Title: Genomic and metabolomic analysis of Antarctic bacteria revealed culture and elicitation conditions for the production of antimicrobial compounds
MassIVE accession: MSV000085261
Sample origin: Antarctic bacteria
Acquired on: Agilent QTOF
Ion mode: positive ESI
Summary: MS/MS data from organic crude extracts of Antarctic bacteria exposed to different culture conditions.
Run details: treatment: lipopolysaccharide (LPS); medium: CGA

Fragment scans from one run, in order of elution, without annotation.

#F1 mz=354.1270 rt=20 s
mz;I(rel)
52.998;292
54.004;75
74.092;52
81.053;596
82.055;354
96.078;1000
103.050;128
104.987;224
132.884;48
140.065;66

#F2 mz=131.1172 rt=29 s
mz;I(rel)
50.014;376
51.022;1000
55.022;47
55.932;207
56.965;129
62.925;47
63.023;302
65.023;151
77.040;364

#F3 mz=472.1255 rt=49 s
mz;I(rel)
58.063;583
162.997;196
165.005;212
178.003;212
185.015;335
204.022;255
213.004;223
227.026;202
240.022;639
241.003;1000
268.013;209
282.026;250
296.009;340
297.081;335

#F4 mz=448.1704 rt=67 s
mz;I(rel)
55.011;37
56.044;203
57.027;59
58.058;258
74.052;59
81.024;181
84.036;31
86.052;30
107.002;44
109.016;75
136.021;36
137.009;1000
138.010;75
141.088;40

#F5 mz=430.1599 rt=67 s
mz;I(rel)
53.032;130
55.012;113
56.043;163
57.027;162
58.059;265
81.025;396
84.034;42
86.050;38
107.000;94
109.016;200
137.009;1000
137.051;37
138.011;51
141.084;45

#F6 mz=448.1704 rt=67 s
mz;I(rel)
53.032;70
55.011;84
56.043;146
57.028;74
58.059;225
71.052;41
74.050;78
81.024;231
84.037;41
86.049;32
106.999;47
109.016;139
137.009;1000
138.010;108

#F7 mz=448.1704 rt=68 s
mz;I(rel)
53.032;109
55.011;51
56.043;152
58.058;219
74.052;39
81.024;218
84.034;35
107.001;42
109.017;122
113.054;33
137.007;1000
138.010;81

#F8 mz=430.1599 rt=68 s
mz;I(rel)
53.032;246
55.011;130
56.044;184
57.025;45
58.021;47
58.059;234
81.023;527
84.035;70
101.059;95
106.999;127
109.016;204
110.016;64
137.009;1000
148.019;47

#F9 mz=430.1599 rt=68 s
mz;I(rel)
53.032;68
55.011;125
56.009;37
56.043;107
57.027;34
58.059;218
81.024;227
84.035;40
106.999;95
109.015;250
137.008;1000
138.008;75

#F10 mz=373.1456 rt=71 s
mz;I(rel)
85.019;136
132.072;144
141.046;162
143.073;191
156.052;141
157.074;1000
159.090;157
172.089;367
181.062;205
186.100;273
197.249;88

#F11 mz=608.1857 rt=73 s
mz;I(rel)
56.048;112
74.059;436
109.025;105
115.084;87
137.023;1000
138.026;52
250.049;130
264.065;106
268.057;197
280.061;63
282.073;91
292.094;120
296.050;108
297.042;53

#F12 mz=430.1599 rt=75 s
mz;I(rel)
53.042;92
55.022;55
56.054;144
57.038;55
58.070;251
81.039;271
84.050;61
86.068;39
107.021;81
109.037;169
137.035;1000
138.037;52

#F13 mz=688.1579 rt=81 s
mz;I(rel)
60.036;376
111.045;46
123.028;277
136.021;94
137.007;1000
138.010;65
150.035;504
151.036;70
157.043;84
178.028;584
179.028;61
180.029;37
224.029;448
225.029;104

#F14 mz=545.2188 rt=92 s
mz;I(rel)
56.048;1000
57.032;242
81.030;155
137.020;825
138.023;175
172.067;171
192.068;239
205.088;227
225.053;210
236.064;241
264.063;209
264.101;177
282.072;156
292.092;240

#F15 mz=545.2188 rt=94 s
mz;I(rel)
85.058;384
85.090;366
122.059;426
137.008;599
137.044;521
141.085;266
152.058;288
173.079;384
174.949;496
236.050;550
237.052;293
264.037;1000
269.029;375
270.045;275

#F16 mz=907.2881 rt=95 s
mz;I(rel)
159.004;88
180.112;81
198.118;297
215.079;187
302.022;73
316.123;871
317.126;183
334.135;151
342.121;1000
343.118;205
442.113;79
460.123;601
461.129;159
478.137;96

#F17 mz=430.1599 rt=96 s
mz;I(rel)
53.021;110
54.999;97
56.031;216
57.015;70
58.046;192
59.028;62
81.007;310
85.047;55
86.030;51
101.037;72
106.977;77
108.992;143
136.978;1000
137.983;54

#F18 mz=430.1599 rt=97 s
mz;I(rel)
53.021;155
54.999;36
56.032;122
57.015;102
58.046;269
81.007;349
86.031;74
106.978;97
108.992;208
135.995;38
136.978;1000
137.982;54

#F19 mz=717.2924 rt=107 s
mz;I(rel)
57.033;135
109.026;319
135.073;116
183.062;465
185.070;76
195.060;1000
196.067;122
213.080;351
222.130;156
269.098;932
281.099;871
283.101;129
299.118;118
355.131;335

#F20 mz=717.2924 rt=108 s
mz;I(rel)
56.051;260
72.076;631
81.068;219
114.086;270
127.031;421
136.060;311
184.094;477
195.062;1000
213.072;816
269.039;438
269.093;503
281.095;620
299.107;524
450.127;217

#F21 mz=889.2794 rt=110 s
mz;I(rel)
215.078;198
316.124;967
317.129;165
324.110;66
325.080;66
342.111;71
386.048;66
403.073;58
403.111;62
442.117;67
460.123;1000
461.127;161
462.122;77
617.238;94

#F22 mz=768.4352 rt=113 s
mz;I(rel)
121.037;794
313.168;1000
314.171;287
323.158;307
370.194;297
373.218;311
400.198;979
406.226;312
442.240;323
450.258;481
457.221;520
469.220;391
475.280;442
487.227;427

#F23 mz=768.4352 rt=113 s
mz;I(rel)
169.055;363
234.140;378
313.167;1000
314.173;356
366.204;507
370.199;386
383.194;362
400.197;960
406.232;479
432.241;474
452.222;553
458.224;485
469.225;474
487.240;402

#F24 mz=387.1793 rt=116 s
mz;I(rel)
50.993;36
65.012;59
77.013;471
79.029;410
80.031;45
91.033;122
103.034;194
105.052;1000
106.054;43

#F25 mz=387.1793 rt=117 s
mz;I(rel)
65.012;37
77.014;722
79.029;448
91.032;100
103.036;210
105.052;1000
106.054;146

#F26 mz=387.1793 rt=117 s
mz;I(rel)
77.029;380
79.045;226
80.047;42
91.043;111
103.042;186
105.058;1000
106.060;71

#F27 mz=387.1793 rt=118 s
mz;I(rel)
51.017;49
77.030;453
78.031;39
79.046;530
91.043;94
93.060;50
103.042;156
105.058;1000

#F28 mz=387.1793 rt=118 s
mz;I(rel)
51.018;35
52.020;45
77.030;667
78.032;43
79.045;629
91.043;51
93.060;35
103.041;245
105.058;1000
106.062;78

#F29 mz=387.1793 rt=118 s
mz;I(rel)
65.030;40
77.029;442
78.034;73
79.045;490
88.011;86
91.043;90
103.042;144
105.058;1000
106.056;41

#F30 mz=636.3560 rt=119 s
mz;I(rel)
128.014;1000
167.026;403
193.023;407
211.040;404
211.056;373
227.071;881
241.008;469
289.123;669
291.130;774
337.132;389
338.132;747
362.123;471
378.157;390
388.136;459

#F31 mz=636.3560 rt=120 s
mz;I(rel)
60.060;366
69.080;385
122.075;293
128.050;1000
138.041;312
154.112;587
222.124;313
227.137;367
241.086;267
253.189;455
337.239;591
338.233;371
378.269;294
406.253;481

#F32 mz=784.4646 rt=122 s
mz;I(rel)
241.174;332
327.246;661
384.272;380
411.325;294
414.293;984
424.316;299
440.284;349
452.355;356
452.372;406
453.308;471
468.353;519
471.328;473
501.337;1000
740.571;399

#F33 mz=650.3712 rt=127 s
mz;I(rel)
55.052;369
69.031;577
83.048;323
110.057;341
121.039;338
129.062;340
181.064;427
223.063;395
227.095;934
234.144;385
235.102;403
319.188;559
348.189;414
365.196;1000

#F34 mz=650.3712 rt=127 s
mz;I(rel)
82.023;400
128.029;804
136.120;468
185.046;407
211.063;1000
212.063;605
227.109;584
260.163;398
351.193;468
362.208;388
365.202;499
366.194;573
406.223;416
452.221;427

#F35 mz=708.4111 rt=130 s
mz;I(rel)
128.030;464
207.068;233
227.100;372
235.065;288
253.076;450
266.068;493
278.071;520
296.077;222
314.124;350
322.098;480
340.112;1000
341.106;207
409.230;485
496.254;468

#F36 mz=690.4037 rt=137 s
mz;I(rel)
93.066;221
121.036;326
128.031;414
135.054;221
211.068;439
227.098;249
241.038;436
304.183;332
310.130;237
345.208;615
373.201;239
391.218;1000
392.213;237
478.246;347

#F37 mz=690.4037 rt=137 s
mz;I(rel)
128.030;333
151.045;174
226.111;188
227.099;671
310.132;202
340.182;173
345.209;354
362.200;173
373.210;383
391.219;1000
392.218;192
460.235;349
461.236;186
478.249;517

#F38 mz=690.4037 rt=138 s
mz;I(rel)
110.020;458
128.029;779
193.063;315
211.066;877
215.061;320
227.095;361
241.035;345
241.074;329
361.201;499
373.207;385
391.215;1000
392.215;609
432.241;333
478.252;791

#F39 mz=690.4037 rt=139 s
mz;I(rel)
128.029;411
211.067;611
227.103;396
241.057;297
241.074;368
304.191;377
329.225;328
345.217;351
373.208;387
391.215;1000
398.192;258
442.223;273
460.238;299
478.246;249

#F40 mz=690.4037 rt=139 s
mz;I(rel)
121.035;472
128.030;668
146.089;381
211.068;895
226.121;342
227.096;1000
241.044;300
301.181;487
314.146;436
373.203;373
391.211;732
392.221;461
432.241;302
478.251;552

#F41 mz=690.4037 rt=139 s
mz;I(rel)
128.031;1000
174.121;670
211.068;575
215.066;635
227.096;872
241.041;885
304.179;551
314.133;537
373.204;633
391.209;527
392.215;594
447.242;739
459.250;722
478.246;710

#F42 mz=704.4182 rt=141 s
mz;I(rel)
110.022;371
128.032;1000
211.067;566
241.043;391
241.109;452
324.150;515
361.210;753
391.215;843
392.217;547
402.229;351
432.237;656
448.236;429
460.229;408
478.256;534

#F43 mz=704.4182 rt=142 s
mz;I(rel)
128.031;382
211.065;495
215.061;534
223.027;255
241.041;683
241.112;427
328.141;411
345.213;342
354.194;388
373.208;263
391.213;1000
416.210;259
432.241;268
478.251;489

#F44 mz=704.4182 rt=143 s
mz;I(rel)
69.032;757
86.095;454
128.027;764
169.028;370
211.065;549
241.109;475
297.129;328
345.195;472
355.189;360
373.207;731
391.211;1000
421.200;389
448.231;382
478.251;449

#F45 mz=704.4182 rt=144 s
mz;I(rel)
211.062;399
240.124;353
241.110;819
296.123;394
298.141;321
310.129;379
324.148;551
345.199;485
374.211;476
391.213;1000
421.973;358
449.241;330
478.247;403
497.292;320

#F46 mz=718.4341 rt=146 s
mz;I(rel)
128.031;428
129.032;219
211.068;372
227.096;241
340.177;188
373.238;371
383.221;181
401.247;303
419.244;1000
420.249;223
444.235;185
460.268;234
489.264;217
506.284;421

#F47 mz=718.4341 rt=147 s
mz;I(rel)
108.038;310
110.021;369
128.031;681
140.062;294
185.045;357
227.097;509
241.037;372
401.234;368
405.232;281
419.244;1000
476.265;510
488.274;306
506.274;816
507.271;301

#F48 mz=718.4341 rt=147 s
mz;I(rel)
72.079;521
128.028;288
151.045;335
181.058;483
211.067;687
227.096;1000
241.084;312
401.234;314
414.253;259
419.248;805
420.239;436
461.271;504
488.270;391
506.274;472

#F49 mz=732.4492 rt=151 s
mz;I(rel)
128.053;257
193.089;302
211.104;474
241.083;571
241.154;1000
324.207;334
354.214;224
373.303;458
419.318;803
420.318;543
460.346;366
488.353;286
506.368;765
507.381;223

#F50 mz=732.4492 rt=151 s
mz;I(rel)
128.053;311
197.085;281
211.103;484
241.155;360
328.194;254
354.185;289
354.260;262
371.284;308
373.304;352
402.310;447
419.317;1000
420.329;363
460.348;493
506.361;667

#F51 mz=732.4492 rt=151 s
mz;I(rel)
121.033;156
128.030;465
241.043;158
241.115;276
357.242;248
373.238;243
401.247;242
402.233;215
419.244;1000
430.259;198
442.263;243
477.263;173
488.281;271
506.278;783

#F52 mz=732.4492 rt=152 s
mz;I(rel)
110.018;319
128.032;700
211.063;374
215.066;271
241.040;290
298.101;281
389.238;336
401.241;318
419.244;1000
460.271;423
470.260;382
488.263;449
506.280;865
507.273;528

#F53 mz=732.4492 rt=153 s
mz;I(rel)
174.123;598
211.067;722
241.042;757
315.193;576
357.220;581
358.226;714
371.246;735
372.251;638
387.273;680
388.275;570
401.233;776
419.246;1000
442.261;625
507.268;718

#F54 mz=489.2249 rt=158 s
mz;I(rel)
69.026;34
77.030;139
79.046;128
91.043;79
93.057;32
103.042;59
105.058;1000
106.062;83
119.035;54

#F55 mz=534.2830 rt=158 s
mz;I(rel)
55.048;118
57.028;57
69.026;30
77.029;113
79.045;93
83.041;50
85.018;102
91.044;60
93.058;70
105.058;1000
106.061;112
119.034;133
121.051;60

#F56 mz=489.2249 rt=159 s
mz;I(rel)
77.030;105
79.045;143
91.044;74
103.041;47
105.058;1000
106.059;67
119.034;69

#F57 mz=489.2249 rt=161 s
mz;I(rel)
77.038;78
79.053;110
91.052;129
103.052;89
105.069;1000
106.072;124
119.048;68

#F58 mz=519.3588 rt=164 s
mz;I(rel)
117.056;85
118.064;247
119.067;84
130.063;67
132.079;890
133.084;92
134.094;115
144.078;317
145.086;175
146.095;99
158.093;146
159.104;236
174.126;1000
175.127;224

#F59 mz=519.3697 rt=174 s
mz;I(rel)
55.053;40
57.069;968
58.071;40
77.036;169
91.056;112
95.052;46
132.086;47
147.114;65
156.020;342
157.026;45
174.030;141
233.027;49
250.060;1000
251.062;136

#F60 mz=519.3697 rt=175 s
mz;I(rel)
52.029;58
57.069;1000
58.072;47
77.040;63
91.052;91
94.064;52
105.068;56
117.074;47
147.113;51
156.020;390
158.098;68
174.032;96
250.059;808
251.064;113

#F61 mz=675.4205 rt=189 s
mz;I(rel)
57.034;125
83.047;110
93.069;152
105.072;273
107.083;498
119.083;1000
120.085;694
135.078;335
157.099;359
174.118;285
219.173;190
373.315;163
449.285;111
675.423;133

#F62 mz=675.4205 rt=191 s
mz;I(rel)
83.054;240
99.043;510
105.067;633
113.057;347
121.061;288
174.121;1000
174.133;666
285.128;280
296.157;340
330.188;250
395.331;278
400.906;319
411.273;465
527.321;245

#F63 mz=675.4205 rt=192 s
mz;I(rel)
55.020;732
69.066;545
77.037;648
83.051;731
93.069;1000
105.076;466
119.043;596
121.066;92
160.104;767
174.131;172
357.226;66
397.220;306
